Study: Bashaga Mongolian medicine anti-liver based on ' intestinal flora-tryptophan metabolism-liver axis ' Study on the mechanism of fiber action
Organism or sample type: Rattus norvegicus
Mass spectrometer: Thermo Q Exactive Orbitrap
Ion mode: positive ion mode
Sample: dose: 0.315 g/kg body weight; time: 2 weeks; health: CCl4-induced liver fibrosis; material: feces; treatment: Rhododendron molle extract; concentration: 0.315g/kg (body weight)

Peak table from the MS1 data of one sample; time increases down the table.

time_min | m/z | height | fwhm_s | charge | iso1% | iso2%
4.33 | 257.190 | 4.1e5 | 39 | - | - | -
4.33 | 383.258 | 3.3e5 | 32 | - | - | -
4.33 | 433.295 | 2.7e5 | 24 | - | - | -
4.33 | 331.248 | 2.5e5 | 17 | - | - | -
4.33 | 421.274 | 2.5e5 | 34 | - | - | -
4.33 | 377.268 | 2.5e5 | 17 | - | - | -
4.36 | 417.263 | 1.1e6 | 15 | 1 | 19 | -
4.36 | 164.107 | 1.0e6 | 9 | - | - | -
4.36 | 466.233 | 1.0e6 | 6 | - | - | -
4.36 | 433.331 | 8.7e5 | 26 | 1 | 30 | -
4.36 | 399.253 | 5.9e5 | 22 | - | - | -
4.36 | 416.246 | 4.9e5 | 26 | - | - | -
4.36 | 153.993 | 2.7e5 | 17 | - | - | -
4.36 | 102.092 | 2.5e5 | 17 | - | - | -
4.36 | 111.985 | 2.4e5 | 22 | - | - | -
4.36 | 278.220 | 2.4e5 | 15 | - | - | -
4.36 | 139.075 | 2.4e5 | 17 | - | - | -
4.36 | 146.980 | 2.0e5 | 24 | - | - | -
4.36 | 124.039 | 1.8e5 | 22 | - | - | -
4.40 | 367.332 | 2.5e6 | 11 | - | - | -
4.40 | 245.154 | 9.0e5 | 13 | - | - | -
4.40 | 130.065 | 8.5e5 | 9 | - | - | -
4.40 | 149.096 | 7.4e5 | 11 | - | - | -
4.40 | 219.102 | 6.6e5 | 13 | - | - | -
4.40 | 429.369 | 5.8e5 | 9 | - | - | -
4.40 | 401.305 | 2.5e5 | 15 | - | - | -
4.40 | 132.102 | 2.4e5 | 50 | - | - | -
4.40 | 155.107 | 2.2e5 | 17 | - | - | -
4.43 | 472.348 | 2.1e6 | 11 | - | - | -
4.43 | 817.581 | 2.0e6 | 6 | - | - | -
4.43 | 487.342 | 1.5e6 | 11 | 1 | 34 | -
4.43 | 333.263 | 1.2e6 | 6 | - | - | -
4.43 | 315.253 | 1.2e6 | 9 | - | - | -
4.43 | 384.259 | 8.7e5 | 6 | - | - | -
4.43 | 421.258 | 8.0e5 | 11 | - | - | -
4.43 | 463.214 | 7.9e5 | 6 | - | - | -
4.43 | 214.253 | 7.6e5 | 11 | - | - | -
4.43 | 361.237 | 5.1e5 | 34 | - | - | -
4.43 | 417.225 | 3.4e5 | 45 | - | - | -
4.43 | 384.394 | 3.2e5 | 9 | - | - | -
4.43 | 401.232 | 3.2e5 | 19 | - | - | -
4.43 | 458.298 | 2.6e5 | 54 | - | - | -
4.43 | 549.340 | 2.4e5 | 43 | - | - | -
4.43 | 322.246 | 2.1e5 | 17 | - | - | -
4.43 | 475.268 | 2.0e5 | 28 | - | - | -
4.43 | 199.975 | 2.0e5 | 9 | - | - | -
4.47 | 347.306 | 1.5e6 | 11 | - | - | -
4.47 | 246.058 | 1.0e6 | 9 | - | - | -
4.47 | 298.274 | 9.3e5 | 9 | - | - | -
4.47 | 611.343 | 8.8e5 | 15 | - | - | -
4.47 | 475.305 | 7.6e5 | 67 | - | - | -
4.47 | 424.329 | 4.7e5 | 9 | - | - | -
4.47 | 181.014 | 4.2e5 | 17 | - | - | -
4.47 | 479.263 | 3.0e5 | 11 | - | - | -
4.47 | 323.222 | 2.4e5 | 30 | - | - | -
4.47 | 425.341 | 2.2e5 | 9 | - | - | -
4.47 | 208.060 | 1.9e5 | 11 | - | - | -
4.51 | 485.326 | 1.9e6 | 24 | - | - | -
4.51 | 467.315 | 1.6e6 | 22 | 1 | 31 | -
4.51 | 379.247 | 3.8e5 | 30 | - | - | -
4.51 | 150.027 | 2.2e5 | 11 | - | - | -
4.54 | 425.290 | 4.3e5 | 13 | - | - | -
4.54 | 296.230 | 2.9e5 | 24 | - | - | -
4.54 | 417.300 | 1.9e5 | 15 | - | - | -
4.58 | 331.226 | 1.1e6 | 13 | - | - | -
4.58 | 447.272 | 8.8e5 | 15 | - | - | -
4.58 | 385.273 | 5.0e5 | 17 | - | - | -
4.61 | 333.242 | 2.5e6 | 17 | 1 | 32 | -
4.61 | 437.302 | 2.3e6 | 11 | 1 | 29 | -
4.61 | 293.650 | 2.3e6 | 11 | 2 | 33 | -
4.61 | 319.242 | 2.2e6 | 13 | - | - | -
4.61 | 345.279 | 2.0e6 | 9 | - | - | -
4.61 | 491.335 | 2.0e6 | 11 | 1 | 23 | -
4.61 | 173.133 | 1.9e6 | 11 | - | - | -
4.61 | 464.218 | 1.9e6 | 6 | - | - | -
4.61 | 415.321 | 1.8e6 | 26 | 1 | 25 | -
4.61 | 453.299 | 1.7e6 | 19 | - | - | -
4.61 | 161.132 | 1.6e6 | 11 | - | - | -
4.61 | 294.651 | 1.5e6 | 13 | 2 | 49 | -
4.61 | 445.256 | 1.4e6 | 13 | 1 | 36 | -
4.61 | 456.768 | 1.4e6 | 6 | - | - | -
4.61 | 501.320 | 1.3e6 | 19 | - | - | -
4.61 | 147.117 | 1.3e6 | 13 | - | - | -
4.61 | 267.195 | 1.3e6 | 15 | - | - | -
4.61 | 550.245 | 1.2e6 | 11 | - | - | -
4.61 | 145.101 | 1.1e6 | 15 | - | - | -
4.61 | 273.185 | 1.1e6 | 11 | - | - | -
4.61 | 351.252 | 1.1e6 | 11 | - | - | -
4.61 | 327.268 | 1.1e6 | 9 | - | - | -
4.61 | 461.326 | 1.1e6 | 76 | 1 | 23 | -
4.61 | 246.121 | 1.1e6 | 13 | - | - | -
4.61 | 289.216 | 1.0e6 | 13 | - | - | -
4.61 | 207.138 | 1.0e6 | 11 | - | - | -
4.61 | 133.101 | 1.0e6 | 15 | - | - | -
4.61 | 448.781 | 9.4e5 | 6 | - | - | -
4.61 | 213.164 | 9.2e5 | 9 | - | - | -
4.61 | 412.235 | 8.8e5 | 11 | - | - | -
4.61 | 195.138 | 8.6e5 | 19 | - | - | -
4.61 | 199.148 | 8.3e5 | 11 | - | - | -
4.61 | 241.195 | 8.3e5 | 13 | - | - | -
